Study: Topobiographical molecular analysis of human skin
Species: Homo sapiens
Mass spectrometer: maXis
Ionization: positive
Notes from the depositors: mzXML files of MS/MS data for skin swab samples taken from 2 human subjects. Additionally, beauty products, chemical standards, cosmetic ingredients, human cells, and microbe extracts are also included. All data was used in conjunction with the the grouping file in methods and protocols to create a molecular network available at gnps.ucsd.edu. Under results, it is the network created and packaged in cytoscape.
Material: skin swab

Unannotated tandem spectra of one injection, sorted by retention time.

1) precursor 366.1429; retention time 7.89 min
dominant:
95.087; 166.879; 234.911; 243.087; 283.147; 315.177; 322.280; 323.151; 324.321

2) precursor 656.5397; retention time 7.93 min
dominant:
656.530
major:
265.166; 639.509
minor:
117.094; 133.087; 137.105; 156.028; 177.118; 204.156; 213.025; 221.132; 223.148; 243.146; 263.233; 269.293; 269.992; 277.157; 285.067; 347.238; 365.233; 366.241; 403.057; 403.285; 415.254; 435.078; 495.329; 640.498; 641.541

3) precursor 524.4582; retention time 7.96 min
dominant:
507.423
major:
283.180; 508.428
minor:
113.139; 133.087; 159.098; 163.146; 175.089; 175.132; 175.152; 176.975; 195.122; 203.182; 225.260; 233.177; 269.287; 269.874; 284.181; 296.238; 313.307; 314.329; 357.340; 395.477; 443.312; 509.423; 521.204; 522.195; 522.229

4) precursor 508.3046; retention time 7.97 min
dominant:
427.339
major:
428.342
minor:
105.067; 116.984; 133.085; 137.094; 177.112; 189.003; 195.214; 221.139; 225.261; 248.175; 265.162; 283.173; 313.306; 333.798; 337.170; 350.817; 429.335; 431.246; 468.799; 470.411; 485.817

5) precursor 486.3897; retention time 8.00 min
dominant:
405.358; 486.383
major:
125.067; 155.106; 185.131; 233.178; 242.997; 289.126; 299.278; 311.298; 406.361; 409.284; 455.346
minor:
131.092; 195.122; 282.883; 315.658; 405.307; 484.463

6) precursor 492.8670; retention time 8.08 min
dominant:
481.872; 484.351; 492.861
major:
173.154; 231.193; 482.375; 482.876; 484.849; 490.381
minor:
115.112; 117.091; 174.157; 175.152; 193.147; 214.156; 233.178; 243.174; 269.716; 270.217; 272.196; 289.236; 298.744; 307.244; 405.317; 445.317; 485.347; 490.887

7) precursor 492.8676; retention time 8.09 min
dominant:
173.153; 481.870; 484.350; 484.849; 490.385
major:
231.197; 233.176; 243.175; 269.719; 482.370; 482.879; 485.352; 490.876
minor:
115.112; 174.160; 175.134; 185.138; 232.191; 272.199; 298.736; 299.244; 301.218; 330.732; 347.274; 389.255; 449.378

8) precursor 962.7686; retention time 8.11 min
dominant:
115.111; 173.153; 173.179; 174.161; 231.196; 247.195; 263.207; 289.238; 377.854; 470.156; 481.370; 910.118; 922.016
major:
115.078; 175.134; 229.928; 233.171; 237.058; 347.290; 405.329; 407.290; 617.339; 864.649; 899.503; 923.821; 946.714; 960.706

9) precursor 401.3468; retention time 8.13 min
dominant:
401.341
minor:
110.104; 117.072; 129.054; 129.072; 147.119; 151.147; 167.991; 175.118; 177.125; 181.111; 184.887; 201.153; 205.160; 210.139; 247.239; 270.060; 345.235; 383.331; 385.336; 398.294; 399.263; 399.314

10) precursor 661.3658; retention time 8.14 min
dominant:
661.358
major:
541.404
minor:
128.954; 142.938; 190.172; 205.052; 227.169; 243.155; 265.105; 309.188; 311.925; 319.196; 324.708; 327.807; 370.043; 461.028; 469.364; 536.721; 542.420; 582.487; 584.485; 607.907; 644.634; 658.492
trace:
243.124

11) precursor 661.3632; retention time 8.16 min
dominant:
661.355
major:
541.405
minor:
129.103; 133.087; 151.033; 177.116; 195.058; 200.116; 237.073; 239.088; 243.152; 261.073; 309.188; 328.271; 337.101; 358.278; 417.985; 439.322; 516.777; 543.422; 557.398; 561.401; 578.090; 582.495; 584.499; 597.982; 599.894; 659.472

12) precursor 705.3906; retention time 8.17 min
dominant:
175.073; 585.434; 586.438
major:
107.090; 195.067; 239.086; 240.083; 283.106; 293.221; 360.222; 365.135; 457.372; 489.778; 497.574; 541.390; 582.488; 597.466; 623.333; 670.282; 695.987; 697.960; 703.501

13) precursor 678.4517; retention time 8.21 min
dominant:
598.489
major:
581.463; 599.494; 603.441
minor:
117.090; 291.222; 338.106; 365.133; 366.139; 371.223; 383.136; 411.172; 443.809; 447.309; 511.183; 582.444; 582.481; 600.490; 630.599; 675.464

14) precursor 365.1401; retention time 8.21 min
dominant:
365.136
minor:
156.946; 216.091; 275.118; 318.880; 321.117; 341.238; 342.190; 348.243; 351.219; 363.262

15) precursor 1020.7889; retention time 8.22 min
dominant:
128.950; 173.153; 174.156; 175.132; 200.027; 231.192; 305.080; 337.105; 393.282; 435.123; 580.469; 736.469; 778.411; 800.391; 881.504; 956.729; 1000.317; 1003.723; 1004.753
major:
883.514; 927.582; 1019.059

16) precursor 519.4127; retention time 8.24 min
dominant:
510.890
major:
115.112; 173.153; 511.396; 511.893; 513.370; 513.869
minor:
175.133; 177.087; 214.154; 231.195; 233.173; 241.193; 243.176; 270.224; 270.723; 272.197; 289.234; 298.745; 299.248; 327.763; 330.239; 331.217; 357.294; 429.287; 505.323; 512.893; 514.374

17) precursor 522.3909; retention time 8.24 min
dominant:
510.891; 511.390; 513.369; 519.405
major:
115.114; 117.089; 173.153; 214.151; 231.194; 233.171; 269.716; 272.198; 272.699; 291.219; 301.217; 327.759; 347.275; 359.255; 511.894; 512.401; 513.872; 514.370; 519.907; 520.401
minor:
270.727; 510.101

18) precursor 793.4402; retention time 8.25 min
dominant:
793.433
major:
673.486
minor:
107.964; 159.135; 170.118; 233.080; 283.107; 283.257; 342.201; 406.653; 424.346; 557.394; 581.398; 610.365; 631.474; 645.439; 674.478; 675.479; 683.566; 691.480; 692.508; 693.496; 694.507; 695.945; 713.530; 714.528; 791.685; 791.727

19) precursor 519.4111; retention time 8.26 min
dominant:
510.891; 511.394; 519.404
major:
115.111; 173.153; 231.195; 298.742; 327.760; 511.893; 513.368; 513.870
minor:
117.092; 159.140; 185.138; 232.195; 233.175; 243.177; 269.718; 270.222; 272.198; 289.235; 299.243; 301.217; 301.715; 311.224; 328.266; 385.800; 514.370

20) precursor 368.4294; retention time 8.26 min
dominant:
366.139
major:
128.934; 229.196; 284.816; 329.244; 366.411

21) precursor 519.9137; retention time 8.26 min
dominant:
510.890; 511.394
major:
173.154; 233.172; 511.892; 513.371; 519.908
minor:
115.111; 117.091; 175.130; 214.153; 231.195; 241.198; 243.175; 261.208; 269.719; 270.217; 272.193; 298.740; 327.764; 330.238; 347.278; 356.782; 405.315; 463.361; 512.390; 513.872; 514.370

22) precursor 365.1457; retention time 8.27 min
dominant:
243.099
major:
165.045; 219.033; 245.077; 281.196; 304.164; 363.217

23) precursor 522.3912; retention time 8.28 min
dominant:
173.154; 510.893; 511.393; 522.386
major:
115.111; 233.174; 243.176; 269.718; 272.195; 511.891; 512.400; 513.370; 513.874; 514.371; 519.405; 519.906; 520.411
minor:
117.091; 175.133; 185.136; 231.196; 270.219; 272.696; 301.220; 327.759; 330.237; 359.256; 514.876

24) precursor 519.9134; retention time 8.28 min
dominant:
510.893; 511.395; 513.370
major:
115.112; 173.154; 231.195; 233.174; 269.718; 511.896; 513.873; 519.907
minor:
117.089; 118.094; 174.157; 175.136; 232.187; 243.176; 244.176; 270.223; 272.198; 291.215; 298.739; 299.243; 327.767; 328.761; 512.400; 514.368; 514.870

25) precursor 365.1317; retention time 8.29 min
dominant:
365.135
minor:
169.191; 227.049; 243.096; 340.170; 347.077

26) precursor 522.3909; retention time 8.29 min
dominant:
510.892; 513.370; 522.383
major:
173.153; 214.155; 272.197; 511.392; 511.895; 513.869; 519.407; 519.907; 520.414
minor:
115.111; 117.091; 231.196; 241.201; 243.175; 269.720; 270.222; 289.239; 291.216; 298.743; 299.242; 330.234; 347.279; 512.396; 514.373; 515.369

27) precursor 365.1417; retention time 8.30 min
dominant:
114.123; 122.035; 149.023; 158.960; 243.097; 349.195; 363.304

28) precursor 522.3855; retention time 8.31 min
dominant:
510.891; 513.367; 519.408; 522.386
major:
115.111; 173.153; 231.197; 301.219; 511.394; 511.894; 513.868; 514.371; 519.908; 520.410
minor:
159.135; 233.174; 243.174; 251.184; 270.220; 273.192; 289.180; 289.239; 290.244; 291.216; 327.765; 359.258; 444.320; 508.692

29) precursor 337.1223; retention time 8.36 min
dominant:
335.177; 335.263

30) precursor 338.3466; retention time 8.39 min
dominant:
338.343
major:
109.101; 135.117; 144.983; 163.148; 168.180; 193.199; 212.199; 241.242; 254.243; 303.298
minor:
128.105; 321.320

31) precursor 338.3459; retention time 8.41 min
dominant:
111.117; 125.098; 125.133; 303.305; 321.316; 322.316
major:
105.071; 109.099; 111.133; 128.107; 137.138; 139.151; 139.171; 140.115; 142.125; 156.135; 170.151; 181.079; 184.172; 191.165; 207.218; 212.198; 240.238; 247.239; 254.215; 254.248; 280.262; 296.300

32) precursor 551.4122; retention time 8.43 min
dominant:
540.414; 548.431; 548.929; 551.405
major:
269.716; 330.239; 539.916; 540.915; 542.388; 542.898; 548.502; 549.426; 549.508
minor:
115.111; 173.154; 231.195; 232.197; 233.175; 235.189; 241.198; 250.202; 273.190; 300.290; 301.738; 415.327; 485.348; 528.987; 541.419

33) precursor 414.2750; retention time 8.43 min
dominant:
301.141
major:
115.053; 151.018; 158.957; 159.125; 171.032; 182.081; 255.215; 261.041; 269.225; 302.147; 367.279; 395.364; 396.423

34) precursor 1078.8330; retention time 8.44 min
dominant:
107.970; 115.116; 173.154; 231.190; 416.219; 489.369; 577.460; 626.298; 1061.783; 1076.726

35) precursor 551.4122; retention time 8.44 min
dominant:
540.415; 551.405
major:
173.154; 539.915; 540.917; 542.392; 542.887; 548.428; 548.927; 549.432
minor:
115.113; 117.091; 174.155; 175.132; 231.196; 232.200; 243.178; 269.718; 270.219; 272.199; 289.234; 298.740; 301.218; 327.766; 330.240; 356.780; 388.279; 541.422

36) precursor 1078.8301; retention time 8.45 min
dominant:
1078.820
minor:
173.150; 178.999; 231.202; 289.238; 309.139; 388.914
trace:
115.123; 159.141; 226.050; 388.855; 695.547; 1061.788

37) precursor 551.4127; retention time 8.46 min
dominant:
539.913; 540.414; 548.426; 548.929; 551.405
major:
115.112; 173.154; 231.194; 540.918; 541.412; 542.392; 542.892; 549.428
minor:
117.092; 175.130; 233.174; 243.177; 269.718; 272.198; 272.698; 289.240; 291.221; 298.741; 299.244; 301.221; 327.764; 347.277; 543.389

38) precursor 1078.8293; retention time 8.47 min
dominant:
1078.814
minor:
107.966; 115.111; 231.203; 291.216; 423.339; 523.383; 944.622; 1061.796; 1063.767; 1063.932
trace:
117.090; 173.149; 174.156; 189.148; 235.185; 241.851; 289.236; 367.279; 1061.746; 1063.795

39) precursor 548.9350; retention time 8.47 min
dominant:
539.913; 540.413; 548.929
major:
115.112; 117.091; 173.152; 269.717; 540.918; 542.388
minor:
174.157; 231.196; 233.174; 241.198; 243.176; 272.196; 273.163; 289.236; 298.741; 301.219; 311.219; 327.761; 328.259; 330.252; 356.783; 359.257; 369.254; 542.895; 543.391

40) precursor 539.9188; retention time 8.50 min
dominant:
173.154; 539.913
major:
115.114; 175.133; 214.155; 231.196; 243.177; 269.720; 272.195; 289.240; 298.741; 327.764
minor:
117.091; 174.157; 185.132; 232.195; 233.175; 241.198; 250.203; 251.182; 261.707; 301.217; 309.226; 347.271; 349.261; 356.780; 387.276; 443.850

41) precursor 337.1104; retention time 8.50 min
dominant:
150.157; 195.150; 241.956; 335.188

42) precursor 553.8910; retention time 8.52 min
dominant:
550.900; 551.409
major:
542.396; 542.890; 551.912; 553.883
minor:
135.002; 147.120; 174.155; 183.072; 185.132; 214.159; 232.201; 243.183; 269.884; 272.194; 301.220; 302.229; 311.219; 355.064; 427.306; 445.880; 487.356; 541.522; 543.391; 543.513; 543.905; 551.510

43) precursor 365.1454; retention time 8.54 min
dominant:
107.040; 151.096; 158.963; 226.891; 226.945; 258.973

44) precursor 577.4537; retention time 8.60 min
dominant:
231.197; 568.936
major:
100.087; 101.098; 115.109; 117.089; 118.094; 173.154; 174.158; 192.940; 199.167; 243.176; 250.193; 269.727; 270.220; 290.229; 301.027; 359.268; 371.240; 387.268; 445.343; 569.434; 569.930; 569.968; 570.436; 570.942; 571.919; 572.411

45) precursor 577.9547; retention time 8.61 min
dominant:
568.933; 569.434; 577.949
major:
173.154; 231.193; 233.178; 330.252; 463.365; 569.935; 571.409
minor:
115.109; 117.096; 174.154; 211.163; 251.257; 272.200; 272.703; 325.285; 328.254; 371.241; 413.148; 414.832; 423.953; 558.515; 560.026; 568.451; 572.416; 574.428

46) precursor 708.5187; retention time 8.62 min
dominant:
383.141; 663.456; 664.460; 708.517
major:
251.048; 327.076; 384.147; 439.204; 440.203; 495.266; 665.466
minor:
107.051; 287.004; 307.112; 328.079; 365.137; 366.140; 389.118; 439.255; 441.202; 478.418; 495.156; 496.268; 497.276; 551.336; 607.384; 668.553; 703.381

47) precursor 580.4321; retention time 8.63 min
dominant:
577.449; 577.950; 580.428
major:
173.154; 568.932; 569.439; 569.937; 571.411; 578.450
minor:
115.114; 116.113; 174.158; 175.130; 214.153; 231.195; 233.172; 243.181; 269.718; 270.224; 298.733; 299.739; 347.278; 356.791; 482.368; 570.438; 571.911; 572.415

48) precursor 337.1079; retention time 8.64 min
dominant:
337.105
major:
107.964
minor:
117.965; 121.099; 149.133; 231.184; 269.068; 282.869; 335.210

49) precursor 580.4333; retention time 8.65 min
dominant:
577.447; 577.948; 580.428
major:
115.111; 173.154; 269.720; 568.934; 569.437; 569.937; 571.412; 578.450
minor:
117.092; 175.134; 214.156; 231.197; 233.171; 243.176; 270.221; 272.199; 289.240; 298.740; 301.215; 327.763; 328.259; 570.440; 571.910; 572.417; 572.911

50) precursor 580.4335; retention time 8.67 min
dominant:
577.446; 577.950; 580.428
major:
173.154; 568.934; 569.436; 569.937; 571.414; 578.452
minor:
115.111; 117.092; 231.194; 233.175; 269.718; 272.196; 289.236; 298.742; 299.237; 301.219; 570.432; 571.912
trace:
175.131; 232.193; 243.178; 272.699; 330.242; 347.277; 385.798

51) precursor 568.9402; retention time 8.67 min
dominant:
568.934
major:
115.112; 173.154; 174.156; 214.157; 231.196; 233.176; 269.717; 289.235; 298.740
minor:
99.081; 101.098; 117.089; 212.170; 234.177; 243.175; 250.194; 261.214; 270.222; 272.196; 301.217; 331.221; 347.276; 365.787; 366.292; 501.827; 503.345; 540.500
